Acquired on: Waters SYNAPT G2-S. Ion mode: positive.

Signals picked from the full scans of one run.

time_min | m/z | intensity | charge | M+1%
3.90 | 188.034 | 2.6e3 | 1 | 16
3.90 | 178.050 | 2.0e3 | - | -
3.90 | 197.077 | 7.4e2 | - | -
3.90 | 415.099 | 6.1e2 | - | -
3.90 | 305.160 | 5.4e2 | - | -
3.90 | 151.075 | 4.8e2 | - | -
3.92 | 130.065 | 2.2e3 | 1 | 15
3.92 | 463.992 | 9.9e2 | - | -
3.92 | 158.060 | 8.4e2 | - | -
3.92 | 132.044 | 8.1e2 | - | -
3.92 | 144.361 | 6.4e2 | - | -
3.92 | 158.418 | 4.6e2 | - | -
3.94 | 503.117 | 2.3e3 | 1 | 26
3.94 | 299.055 | 2.0e3 | 1 | 17
3.94 | 245.092 | 1.8e3 | - | -
3.94 | 203.082 | 1.8e3 | - | -
3.94 | 263.103 | 1.6e3 | 1 | 22
3.94 | 221.092 | 1.6e3 | - | -
3.94 | 175.086 | 1.4e3 | - | -
3.94 | 167.087 | 8.8e2 | - | -
3.94 | 144.402 | 5.4e2 | - | -
3.94 | 244.098 | 5.2e2 | - | -
3.94 | 158.446 | 4.6e2 | - | -
3.95 | 323.194 | 1.5e3 | 1 | 25
3.95 | 146.060 | 1.5e3 | 1 | 17
3.95 | 217.098 | 8.9e2 | - | -
3.95 | 144.382 | 8.0e2 | - | -
3.95 | 445.075 | 6.6e2 | - | -
3.95 | 144.335 | 6.5e2 | - | -
3.95 | 242.070 | 5.2e2 | - | -
3.95 | 206.118 | 5.0e2 | - | -
3.95 | 204.086 | 4.8e2 | - | -
3.97 | 188.071 | 2.4e3 | - | -
3.97 | 102.055 | 1.8e3 | - | -
3.97 | 144.432 | 5.1e2 | - | -
3.99 | 382.149 | 1.9e3 | 1 | 18
3.99 | 144.418 | 6.5e2 | - | -
3.99 | 275.196 | 4.7e2 | - | -
4.00 | 297.143 | 6.4e2 | - | -
4.02 | 332.134 | 1.2e3 | 1 | 31
4.02 | 156.042 | 8.4e2 | - | -
4.02 | 144.292 | 4.6e2 | - | -
4.04 | 283.164 | 1.4e3 | - | -
4.04 | 259.097 | 1.2e3 | 1 | 21
4.04 | 186.076 | 6.7e2 | - | -
4.04 | 325.152 | 6.7e2 | - | -
4.04 | 215.048 | 6.6e2 | - | -
4.04 | 144.170 | 6.5e2 | - | -
4.04 | 144.315 | 5.4e2 | - | -
4.04 | 184.108 | 5.2e2 | - | -
4.04 | 226.118 | 4.7e2 | - | -
4.07 | 267.137 | 1.6e3 | - | -
4.07 | 128.071 | 8.8e2 | - | -
4.07 | 154.086 | 8.1e2 | - | -
4.07 | 144.370 | 7.8e2 | - | -
4.07 | 144.413 | 7.5e2 | - | -
4.07 | 134.060 | 7.3e2 | - | -
4.07 | 144.397 | 6.7e2 | - | -
4.07 | 469.051 | 6.3e2 | - | -
4.07 | 453.077 | 5.2e2 | - | -
4.07 | 144.421 | 4.8e2 | - | -
4.08 | 152.057 | 2.1e3 | - | -
4.08 | 452.155 | 1.4e3 | 1 | 23
4.08 | 144.390 | 9.7e2 | - | -
4.08 | 199.075 | 6.6e2 | - | -
4.08 | 162.022 | 5.3e2 | - | -
4.10 | 380.133 | 9.9e2 | - | -
4.10 | 238.093 | 9.7e2 | - | -
4.10 | 144.366 | 8.3e2 | - | -
4.10 | 144.408 | 7.8e2 | - | -
4.10 | 220.082 | 6.9e2 | - | -
4.10 | 144.357 | 6.4e2 | - | -
4.10 | 227.070 | 5.8e2 | - | -
4.10 | 209.154 | 5.5e2 | - | -
4.10 | 198.077 | 5.4e2 | - | -
4.12 | 279.133 | 2.7e3 | 1 | 19
4.12 | 144.386 | 1.2e3 | - | -
4.12 | 256.049 | 1.0e3 | - | -
4.12 | 254.150 | 8.5e2 | - | -
4.12 | 132.065 | 7.9e2 | - | -
4.12 | 165.091 | 6.2e2 | - | -
4.12 | 178.086 | 6.1e2 | - | -
4.12 | 416.262 | 5.6e2 | - | -
4.12 | 239.100 | 4.9e2 | - | -
4.12 | 144.438 | 4.8e2 | - | -
4.12 | 237.054 | 4.7e2 | - | -
4.12 | 353.032 | 4.7e2 | - | -
4.12 | 236.091 | 4.6e2 | - | -
4.14 | 196.083 | 9.6e2 | - | -
4.14 | 136.039 | 8.6e2 | - | -
4.14 | 144.376 | 7.6e2 | - | -
4.14 | 149.096 | 6.4e2 | - | -
4.14 | 140.038 | 5.6e2 | - | -
4.14 | 144.135 | 5.6e2 | - | -
4.14 | 144.321 | 4.7e2 | - | -
4.14 | 136.076 | 4.6e2 | - | -
4.15 | 162.055 | 2.7e3 | 1 | 11
4.15 | 241.086 | 2.1e3 | 1 | 17
4.15 | 165.055 | 1.7e3 | - | -
4.15 | 137.060 | 1.2e3 | - | -
4.15 | 144.329 | 8.7e2 | - | -
4.15 | 144.065 | 7.7e2 | - | -
4.15 | 213.124 | 7.6e2 | - | -
4.15 | 207.138 | 7.5e2 | - | -
4.15 | 210.113 | 6.8e2 | - | -
4.15 | 242.100 | 6.0e2 | - | -
4.15 | 179.070 | 6.0e2 | - | -
4.15 | 261.144 | 5.7e2 | - | -
4.15 | 130.050 | 5.6e2 | - | -
4.15 | 144.266 | 5.5e2 | - | -
4.15 | 144.402 | 5.4e2 | - | -
4.15 | 173.132 | 5.3e2 | - | -
4.15 | 191.143 | 5.3e2 | - | -
4.15 | 202.053 | 5.2e2 | - | -
4.15 | 209.117 | 4.6e2 | - | -
4.17 | 527.047 | 1.4e3 | 1 | 26
4.17 | 378.085 | 1.1e3 | 1 | 25
4.17 | 269.149 | 9.4e2 | - | -
4.17 | 107.049 | 8.9e2 | - | -
4.17 | 210.043 | 8.3e2 | - | -
4.17 | 350.123 | 8.2e2 | - | -
4.17 | 130.086 | 7.4e2 | - | -
4.17 | 183.043 | 6.7e2 | - | -
4.17 | 259.095 | 6.4e2 | - | -
4.17 | 133.101 | 6.1e2 | - | -
4.17 | 175.109 | 5.8e2 | - | -
4.17 | 501.190 | 5.8e2 | - | -
4.17 | 280.135 | 5.6e2 | - | -
4.17 | 352.102 | 5.6e2 | - | -
4.17 | 265.118 | 5.5e2 | - | -
4.17 | 366.118 | 5.4e2 | - | -
4.17 | 307.032 | 5.4e2 | - | -
4.17 | 192.033 | 5.1e2 | - | -
4.17 | 195.138 | 5.0e2 | - | -
4.19 | 129.055 | 1.1e3 | - | -
4.19 | 156.102 | 9.4e2 | - | -
4.19 | 172.096 | 9.2e2 | - | -
4.19 | 684.198 | 8.5e2 | 1 | 56
4.19 | 433.126 | 5.8e2 | - | -
4.19 | 124.075 | 5.3e2 | - | -
4.20 | 171.076 | 2.4e3 | - | -
4.20 | 112.076 | 2.3e3 | - | -
4.20 | 184.097 | 2.2e3 | - | -
4.20 | 242.186 | 1.1e3 | - | -
4.20 | 417.117 | 9.4e2 | 1 | 30
4.20 | 243.134 | 7.9e2 | - | -
4.20 | 222.098 | 7.1e2 | - | -
4.20 | 152.034 | 5.8e2 | - | -
4.20 | 287.055 | 5.2e2 | - | -
4.20 | 289.139 | 4.7e2 | - | -
4.20 | 286.140 | 4.6e2 | - | -
4.22 | 217.118 | 1.0e3 | - | -
4.22 | 189.125 | 9.1e2 | - | -
4.22 | 125.071 | 8.9e2 | - | -
4.22 | 231.135 | 7.4e2 | - | -
4.22 | 272.063 | 6.4e2 | - | -
4.22 | 136.060 | 5.7e2 | - | -
4.22 | 158.081 | 5.7e2 | - | -
4.22 | 285.101 | 5.7e2 | - | -
4.22 | 259.166 | 5.6e2 | - | -
4.22 | 224.113 | 5.5e2 | - | -
4.22 | 414.005 | 4.8e2 | - | -
4.22 | 227.101 | 4.6e2 | - | -
4.22 | 261.147 | 4.6e2 | - | -
4.24 | 447.091 | 1.3e3 | 1 | 33
4.24 | 199.108 | 9.0e2 | - | -
4.24 | 307.121 | 8.3e2 | - | -
4.24 | 228.098 | 8.2e2 | - | -
4.24 | 752.585 | 5.2e2 | - | -
4.24 | 511.054 | 4.7e2 | - | -
4.26 | 181.134 | 9.9e2 | - | -
4.26 | 563.572 | 6.6e2 | - | -
4.26 | 182.065 | 6.3e2 | - | -
4.27 | 240.109 | 2.1e3 | - | -
4.27 | 206.102 | 1.7e3 | - | -
4.27 | 150.056 | 1.4e3 | - | -
4.27 | 558.125 | 9.1e2 | 1 | 40
4.27 | 759.605 | 7.2e2 | - | -
4.27 | 449.107 | 5.8e2 | - | -
4.27 | 163.039 | 5.4e2 | - | -
4.29 | 689.584 | 2.2e3 | 1 | 27
4.29 | 751.593 | 1.8e3 | 1 | 51
4.29 | 209.128 | 1.5e3 | - | -
4.29 | 814.102 | 1.4e3 | 1 | 63
4.29 | 310.128 | 1.0e3 | 1 | 27
4.29 | 123.044 | 9.0e2 | - | -
4.29 | 188.092 | 8.9e2 | - | -
4.29 | 138.022 | 8.8e2 | - | -
4.29 | 153.139 | 8.3e2 | - | -
4.29 | 154.050 | 7.3e2 | - | -
4.29 | 690.084 | 5.9e2 | 2 | 98
4.29 | 301.071 | 5.6e2 | - | -
4.29 | 531.074 | 5.5e2 | - | -
4.29 | 656.088 | 5.1e2 | - | -
4.29 | 281.047 | 5.0e2 | - | -
4.29 | 844.118 | 4.8e2 | - | -
4.29 | 228.052 | 4.7e2 | - | -
4.31 | 165.102 | 1.2e3 | - | -
4.31 | 433.112 | 1.1e3 | - | -
4.31 | 116.107 | 9.3e2 | - | -
